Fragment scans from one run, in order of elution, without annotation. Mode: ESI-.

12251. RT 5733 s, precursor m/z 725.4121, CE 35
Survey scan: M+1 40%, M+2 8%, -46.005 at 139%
m/z 211.1963 (5)  249.2095 (5)  429.2883 (5)  447.1696 (5)  679.1595 (100).

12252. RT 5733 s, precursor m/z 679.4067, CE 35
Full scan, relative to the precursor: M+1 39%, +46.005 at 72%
m/z 211.1418 (100)  249.2250 (86)  250.3068 (4)  253.2200 (8)  415.3801 (25)  416.3943 (7)  429.2325 (56)  430.3290 (4)  443.3114 (5)  447.2007 (59)  448.2977 (4)  485.2575 (13)  661.4620 (6).

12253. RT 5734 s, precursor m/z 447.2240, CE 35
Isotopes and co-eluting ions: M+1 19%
m/z 211.1562 (84)  253.1405 (15)  279.2638 (100).

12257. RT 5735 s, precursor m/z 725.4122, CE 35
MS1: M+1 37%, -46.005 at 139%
m/z 211.1741 (6)  249.1876 (5)  447.2468 (5)  679.1370 (100).

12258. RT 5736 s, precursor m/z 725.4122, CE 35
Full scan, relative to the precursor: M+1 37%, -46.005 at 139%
m/z 211.1873 (7)  295.2829 (7)  430.0662 (6)  491.3300 (7)  653.3420 (7)  679.1333 (10)  680.7226 (55)  681.3884 (100)  709.5030 (5).

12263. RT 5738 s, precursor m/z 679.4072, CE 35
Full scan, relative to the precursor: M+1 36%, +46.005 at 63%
m/z 211.1839 (100)  249.2465 (77)  253.1161 (9)  415.3843 (13)  429.2272 (48)  447.1789 (55)  485.0474 (14).

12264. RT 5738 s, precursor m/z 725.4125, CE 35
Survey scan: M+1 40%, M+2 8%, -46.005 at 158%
m/z 211.1516 (5)  249.2142 (4)  429.3248 (4)  447.1982 (6)  679.1893 (100).

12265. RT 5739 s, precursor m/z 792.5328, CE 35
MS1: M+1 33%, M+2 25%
m/z 742.4616 (100).

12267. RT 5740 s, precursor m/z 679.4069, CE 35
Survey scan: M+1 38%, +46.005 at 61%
m/z 211.0926 (100)  249.2659 (80)  253.0286 (9)  415.3253 (13)  429.2341 (56)  447.2137 (58)  485.2100 (11)  661.5792 (4).

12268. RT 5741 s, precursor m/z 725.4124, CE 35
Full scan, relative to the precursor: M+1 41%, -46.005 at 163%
m/z 211.1215 (4)  429.3750 (5)  679.2342 (27)  680.2671 (100)  707.5551 (4).

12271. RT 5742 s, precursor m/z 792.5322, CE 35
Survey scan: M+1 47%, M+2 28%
m/z 742.4477 (100).

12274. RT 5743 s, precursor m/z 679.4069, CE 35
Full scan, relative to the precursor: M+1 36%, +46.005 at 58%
m/z 211.1522 (100)  249.1693 (73)  253.0687 (10)  415.4041 (10)  429.2566 (46)  447.2130 (55)  485.0958 (13)  660.9791 (5)  661.5984 (4).

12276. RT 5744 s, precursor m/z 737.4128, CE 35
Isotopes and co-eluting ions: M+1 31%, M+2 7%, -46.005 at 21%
m/z 691.2416 (100).

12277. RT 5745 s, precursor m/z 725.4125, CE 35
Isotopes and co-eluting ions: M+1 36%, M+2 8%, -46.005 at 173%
m/z 448.3951 (7)  679.3228 (26)  680.2658 (100).

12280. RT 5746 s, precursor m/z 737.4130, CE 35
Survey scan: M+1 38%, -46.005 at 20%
m/z 691.2300 (100).

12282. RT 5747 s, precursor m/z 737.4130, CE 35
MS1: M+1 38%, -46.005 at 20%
m/z 691.2444 (56)  692.2310 (100).

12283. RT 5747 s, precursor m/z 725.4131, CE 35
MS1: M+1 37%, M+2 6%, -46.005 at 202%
m/z 269.2519 (4)  279.1856 (4)  445.4818 (6)  448.3701 (5)  495.4661 (9)  516.7077 (5)  610.1064 (5)  637.4647 (4)  640.4470 (8)  667.4520 (7)  679.6830 (24)  680.2955 (100)  707.8088 (10).

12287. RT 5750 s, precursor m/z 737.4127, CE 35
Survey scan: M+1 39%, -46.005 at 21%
m/z 691.2797 (70)  692.3187 (100).

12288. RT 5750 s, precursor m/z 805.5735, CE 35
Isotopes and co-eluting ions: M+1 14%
m/z 743.6765 (10)  744.6971 (34)  745.4630 (100).

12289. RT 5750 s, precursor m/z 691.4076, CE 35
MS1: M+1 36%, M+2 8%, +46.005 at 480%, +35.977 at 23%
m/z 205.1790 (9)  223.1451 (95)  249.2495 (75)  253.1524 (10)  411.3936 (4)  427.3779 (11)  441.2695 (31)  459.2804 (100)  485.0467 (7)  633.5004 (5)  647.0019 (5)  647.7310 (4)  673.8708 (5).

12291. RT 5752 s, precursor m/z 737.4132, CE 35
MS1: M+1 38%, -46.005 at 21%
m/z 691.2535 (92)  692.2565 (100).

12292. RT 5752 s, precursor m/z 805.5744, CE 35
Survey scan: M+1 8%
m/z 743.3748 (8)  744.4931 (23)  745.4600 (100).

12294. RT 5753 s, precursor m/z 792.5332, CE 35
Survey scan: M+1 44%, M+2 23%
m/z 742.5547 (100).

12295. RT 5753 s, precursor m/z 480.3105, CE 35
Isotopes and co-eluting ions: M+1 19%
m/z 283.3066 (100).

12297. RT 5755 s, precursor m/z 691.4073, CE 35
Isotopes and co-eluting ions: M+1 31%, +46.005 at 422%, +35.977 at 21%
m/z 205.1126 (13)  223.1860 (97)  249.2524 (73)  253.0323 (9)  413.1656 (7)  427.4945 (11)  441.2712 (33)  459.1785 (100)  485.1222 (9)  647.6293 (4)  673.4366 (7).

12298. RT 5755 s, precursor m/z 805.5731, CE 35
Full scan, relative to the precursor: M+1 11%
m/z 743.7460 (8)  744.6509 (40)  745.4788 (100).

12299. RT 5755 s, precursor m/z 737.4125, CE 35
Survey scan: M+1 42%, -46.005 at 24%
m/z 279.2514 (6)  691.2375 (7)  692.6288 (40)  693.3977 (100).

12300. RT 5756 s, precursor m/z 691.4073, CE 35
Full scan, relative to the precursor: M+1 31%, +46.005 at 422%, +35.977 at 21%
m/z 205.0853 (14)  223.2016 (100)  224.2454 (21)  249.2761 (86)  250.2469 (24)  253.1671 (18)  254.1983 (6)  413.2752 (7)  427.5143 (15)  441.2493 (43)  442.3328 (14)  455.2308 (8)  459.1779 (92)  460.3345 (44)  484.9457 (13)  647.7061 (4)  673.5627 (6)  674.6629 (7).

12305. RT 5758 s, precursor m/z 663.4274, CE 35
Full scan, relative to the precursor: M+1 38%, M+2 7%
m/z 255.1849 (9)  419.3928 (6)  470.9823 (5)  474.4150 (6)  483.2023 (7)  501.4489 (9)  523.5150 (9)  540.7567 (7)  541.3599 (39)  559.2944 (50)  563.1653 (5)  581.2789 (10)  599.1696 (14)  603.6317 (10)  605.7490 (7)  616.7930 (16)  617.4109 (100)  619.3953 (18)  644.4324 (6)  645.4799 (22)  646.3896 (8)  647.2656 (5).

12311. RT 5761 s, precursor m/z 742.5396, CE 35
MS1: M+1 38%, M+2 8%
m/z 255.2284 (32)  256.2031 (6)  279.2847 (100)  280.2710 (20)  480.3118 (15)  481.4588 (4)  507.3624 (30).

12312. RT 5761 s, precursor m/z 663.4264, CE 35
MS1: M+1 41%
m/z 293.0569 (4)  427.3362 (6)  429.2905 (4)  447.2541 (5)  483.4065 (16)  501.0969 (8)  540.9845 (12)  541.5960 (15)  559.0129 (8)  559.6298 (19)  581.6188 (5)  599.1404 (23)  601.6192 (12)  617.3524 (100)  619.6255 (5)  645.6339 (22).

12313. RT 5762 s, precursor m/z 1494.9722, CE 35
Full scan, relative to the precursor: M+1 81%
m/z 697.5900 (100).

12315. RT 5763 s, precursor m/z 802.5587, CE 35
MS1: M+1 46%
m/z 742.4134 (100).

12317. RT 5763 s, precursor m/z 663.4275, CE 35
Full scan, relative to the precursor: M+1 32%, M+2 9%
m/z 445.2678 (8)  483.2941 (33)  522.8264 (9)  523.4847 (19)  541.3754 (45)  559.2363 (40)  581.6526 (7)  599.2740 (25)  601.6037 (7)  605.8172 (5)  617.1578 (100)  618.6041 (6)  620.0964 (8)  643.0319 (10)  644.5281 (10)  645.5925 (8).

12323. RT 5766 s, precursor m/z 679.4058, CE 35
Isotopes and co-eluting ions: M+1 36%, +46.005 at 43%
m/z 211.2204 (100)  249.2848 (63)  277.2494 (8)  429.2391 (70)  447.1058 (62)  615.2360 (5)  617.7513 (11)  619.0051 (5)  634.0181 (6)  635.2758 (14)  660.5571 (14)  661.5703 (21).

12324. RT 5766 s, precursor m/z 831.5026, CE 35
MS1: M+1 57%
m/z 240.9337 (17)  277.2959 (25)  296.8386 (11)  391.3261 (72)  413.3300 (11)  553.3926 (100)  571.4390 (27)  575.3851 (24)  669.7122 (4)  701.3303 (6)  813.8669 (5).

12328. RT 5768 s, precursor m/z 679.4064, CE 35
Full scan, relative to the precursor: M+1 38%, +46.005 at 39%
m/z 211.2173 (100)  249.2161 (96)  253.1038 (12)  293.1418 (7)  319.8778 (4)  399.6730 (6)  401.3176 (11)  415.4390 (20)  429.1824 (41)  447.2976 (70)  461.4050 (6)  481.3625 (6)  485.0684 (13)  615.2516 (14)  633.3254 (7)  635.0695 (19)  643.3311 (7)  660.7108 (24)  661.6633 (25).

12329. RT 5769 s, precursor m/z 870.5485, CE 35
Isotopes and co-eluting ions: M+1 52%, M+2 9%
m/z 287.2954 (21)  383.4150 (15)  550.3508 (16)  611.3613 (15)  700.8173 (27)  755.0068 (25)  767.2205 (29)  772.7553 (19)  790.8714 (24)  798.1275 (21)  804.7440 (24)  805.8400 (25)  810.6638 (47)  824.2274 (60)  837.8621 (41)  851.0848 (100)  852.5891 (23)  854.1308 (12).

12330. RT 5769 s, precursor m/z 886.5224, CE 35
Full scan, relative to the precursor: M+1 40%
m/z 473.0781 (31)  499.3249 (17)  572.4765 (25)  592.2328 (43)  624.2800 (50)  686.1470 (61)  694.1199 (46)  742.2914 (52)  756.6965 (29)  802.3134 (76)  823.2775 (100)  827.1014 (23)  842.3897 (75)  854.4818 (55).

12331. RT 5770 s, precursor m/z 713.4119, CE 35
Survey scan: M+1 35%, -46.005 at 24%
m/z 253.2925 (34)  254.2249 (12)  255.0610 (6)  277.3172 (32)  279.2072 (100)  317.2775 (5)  393.1123 (6)  432.3970 (6)  433.0255 (8)  435.4481 (4)  445.3512 (8)  450.3015 (15)  458.2836 (8)  459.1674 (17)  460.2582 (8)  513.0545 (4)  555.5490 (9)  649.5665 (9)  653.8644 (10)  667.0214 (52)  695.7134 (15).

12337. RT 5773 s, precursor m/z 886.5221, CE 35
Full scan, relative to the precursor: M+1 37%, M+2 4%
m/z 313.0639 (30)  454.9428 (41)  460.7510 (30)  713.8628 (33)  743.3829 (92)  773.9348 (100)  799.9429 (38)  801.6787 (56)  802.2796 (39)  840.6178 (48)  850.0629 (56)  854.7767 (39)  866.1394 (20)  866.8188 (56).

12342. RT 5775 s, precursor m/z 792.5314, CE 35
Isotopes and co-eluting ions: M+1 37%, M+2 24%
m/z 742.5099 (100).

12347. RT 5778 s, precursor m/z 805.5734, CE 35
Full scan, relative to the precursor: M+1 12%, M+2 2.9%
m/z 743.5234 (8)  744.6400 (30)  745.5969 (100)  759.3399 (8).

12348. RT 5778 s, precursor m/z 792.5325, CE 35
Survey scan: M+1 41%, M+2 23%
m/z 742.4122 (100).

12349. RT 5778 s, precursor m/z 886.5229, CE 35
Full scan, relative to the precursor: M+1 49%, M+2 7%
m/z 480.3099 (14)  485.8818 (12)  555.6247 (9)  576.4838 (35)  657.6102 (20)  685.9620 (21)  742.4958 (100)  763.0588 (12)  814.6309 (12)  822.0266 (10)  828.9100 (22)  840.3102 (62)  842.5655 (31)  845.0126 (59)  848.3962 (14)  849.3708 (23)  866.2158 (41).

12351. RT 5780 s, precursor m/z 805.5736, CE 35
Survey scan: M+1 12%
m/z 743.3701 (6)  744.6658 (35)  745.5464 (100)  759.4374 (7).

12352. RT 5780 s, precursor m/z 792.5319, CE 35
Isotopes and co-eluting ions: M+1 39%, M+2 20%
m/z 742.4721 (100).

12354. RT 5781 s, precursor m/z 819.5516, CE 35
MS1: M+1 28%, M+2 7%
m/z 241.1891 (10)  315.3003 (9)  434.3826 (7)  537.3090 (10)  539.2678 (84)  553.2413 (15)  557.0854 (15)  563.2548 (60)  564.4108 (31)  576.9090 (13)  581.3017 (19)  657.8178 (35)  683.5344 (8)  707.4735 (16)  723.4894 (9)  727.3004 (10)  742.4919 (100)  773.8187 (23)  778.9441 (15)  787.3947 (33)  799.1955 (11)  801.6978 (27).

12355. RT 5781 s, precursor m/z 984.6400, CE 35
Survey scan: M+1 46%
m/z 453.5112 (100)  537.4963 (39)  608.4484 (26)  762.7274 (31)  921.7924 (45)  940.0151 (67)  942.6069 (69)  964.1057 (34).

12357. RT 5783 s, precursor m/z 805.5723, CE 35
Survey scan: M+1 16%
m/z 743.5434 (5)  744.4828 (21)  745.5032 (100)  759.4318 (5).

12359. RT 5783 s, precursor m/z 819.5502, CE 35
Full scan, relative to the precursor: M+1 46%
m/z 437.2881 (7)  537.3961 (13)  539.1711 (100)  540.2740 (49)  541.0705 (10)  543.3990 (10)  557.3887 (12)  561.5670 (7)  563.3901 (42)  603.6375 (10)  613.4738 (24)  631.5425 (10)  641.9584 (11)  655.2292 (33)  671.6236 (8)  691.3647 (8)  740.0554 (9)  742.5634 (88)  745.5278 (7)  773.3741 (55)  775.5645 (22)  801.3746 (72).

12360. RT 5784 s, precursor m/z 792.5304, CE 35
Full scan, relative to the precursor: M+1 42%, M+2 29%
m/z 279.2368 (4)  537.8867 (6)  539.4349 (5)  734.9481 (4)  742.4664 (100)  744.3699 (37)  748.5430 (81).

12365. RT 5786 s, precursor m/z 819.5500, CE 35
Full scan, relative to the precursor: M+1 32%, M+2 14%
m/z 377.3442 (40)  390.9244 (10)  537.3065 (36)  538.3670 (14)  539.3652 (72)  554.9787 (11)  563.3582 (73)  581.5381 (9)  671.6340 (22)  682.8159 (10)  700.8295 (10)  719.9977 (10)  741.7833 (30)  742.5523 (100)  757.7265 (15)  759.0969 (11)  760.0250 (16)  769.8077 (10)  772.7073 (16)  775.4232 (10)  800.9043 (31)  801.8954 (39).

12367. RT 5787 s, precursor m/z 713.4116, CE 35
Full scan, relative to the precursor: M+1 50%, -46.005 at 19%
m/z 253.2814 (19)  279.3266 (100)  280.2838 (12)  443.0488 (6)  450.3286 (9)  459.1434 (23)  460.1499 (7)  483.5867 (7)  513.1517 (7)  579.5294 (5)  645.2307 (8)  653.5139 (6)  667.1016 (70)  693.0968 (15)  695.0551 (5).

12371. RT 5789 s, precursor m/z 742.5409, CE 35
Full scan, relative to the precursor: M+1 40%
m/z 255.2552 (28)  279.2338 (100)  280.2553 (22)  480.4244 (14)  507.4125 (31).

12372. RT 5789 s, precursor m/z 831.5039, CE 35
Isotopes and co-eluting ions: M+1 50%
m/z 241.0923 (20)  255.2465 (95)  296.9840 (27)  369.1392 (6)  389.3466 (5)  391.2830 (73)  413.3372 (9)  551.4177 (19)  553.2076 (100)  561.4091 (17)  566.8365 (6)  571.4020 (41)  575.2215 (23)  577.7307 (4)  580.3724 (6)  593.1660 (6)  630.8364 (7)  744.3255 (7)  770.6379 (6)  773.7451 (5)  811.1488 (7)  813.7849 (5).

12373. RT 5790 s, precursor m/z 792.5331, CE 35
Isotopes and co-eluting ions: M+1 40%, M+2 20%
m/z 537.4211 (5)  743.4617 (100).

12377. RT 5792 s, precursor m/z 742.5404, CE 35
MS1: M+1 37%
m/z 255.2889 (29)  279.1886 (100)  280.3367 (22)  480.3220 (11)  507.3671 (31).

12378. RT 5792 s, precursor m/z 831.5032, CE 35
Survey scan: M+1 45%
m/z 241.0713 (12)  255.2514 (52)  297.0266 (23)  391.2584 (68)  413.1812 (18)  551.2147 (6)  553.3723 (100)  561.5222 (4)  571.2256 (40)  575.4564 (24)  577.2966 (4)  578.9025 (4)  770.6252 (9)  771.5518 (10)  787.2424 (10).

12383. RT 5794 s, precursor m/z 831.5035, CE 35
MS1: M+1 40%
m/z 241.0529 (14)  277.3102 (14)  297.1208 (13)  391.2713 (39)  413.2499 (11)  550.8320 (5)  553.3879 (100)  561.3393 (4)  571.3163 (23)  575.3309 (21)  770.5511 (5)  787.9272 (5).

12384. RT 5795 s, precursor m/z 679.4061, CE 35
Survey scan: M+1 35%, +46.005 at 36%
m/z 211.2173 (24)  249.2245 (38)  253.2231 (5)  277.3168 (100)  401.2578 (33)  415.3475 (5)  419.2412 (18)  429.2592 (17)  443.4368 (5)  447.3271 (19)  513.0455 (27)  615.2059 (6)  619.2097 (5)  620.7009 (5)  632.9797 (5)  634.7835 (10)  635.7443 (10)  643.3633 (15)  660.7459 (10)  661.6402 (21).

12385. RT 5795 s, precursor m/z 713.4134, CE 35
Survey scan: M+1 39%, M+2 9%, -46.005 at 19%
m/z 253.1995 (43)  277.1978 (43)  279.2350 (100)  343.1777 (7)  389.2266 (4)  450.3892 (8)  451.2988 (5)  459.2886 (9)  513.2258 (12)  539.9240 (6)  546.3742 (4)  653.6360 (5)  666.5105 (9)  667.2253 (77)  693.0703 (10)  694.2960 (10)  695.6168 (8).

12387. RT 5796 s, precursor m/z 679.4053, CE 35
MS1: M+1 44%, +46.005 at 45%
m/z 211.1362 (25)  249.2807 (19)  253.0525 (6)  277.3162 (100)  401.2280 (24)  415.3314 (7)  419.2622 (13)  429.4332 (13)  447.2534 (24)  485.1729 (7)  513.0810 (7)  521.1826 (5)  535.2615 (5)  615.3404 (8)  616.6345 (7)  619.5772 (6)  633.7082 (9)  635.0189 (19)  643.5068 (9)  660.5875 (7)  661.6179 (20).

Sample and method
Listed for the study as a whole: Petroselinum crispum, blank sample
Instrument: LTQ-FT (Thermo Fisher Scientific)
Sample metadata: tissue: shoot; cultivar: Paramount; organism: Petroselinum crispum; treatment: greenhouse grown, 34S labeled
Data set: LC-MS analysis of parsley
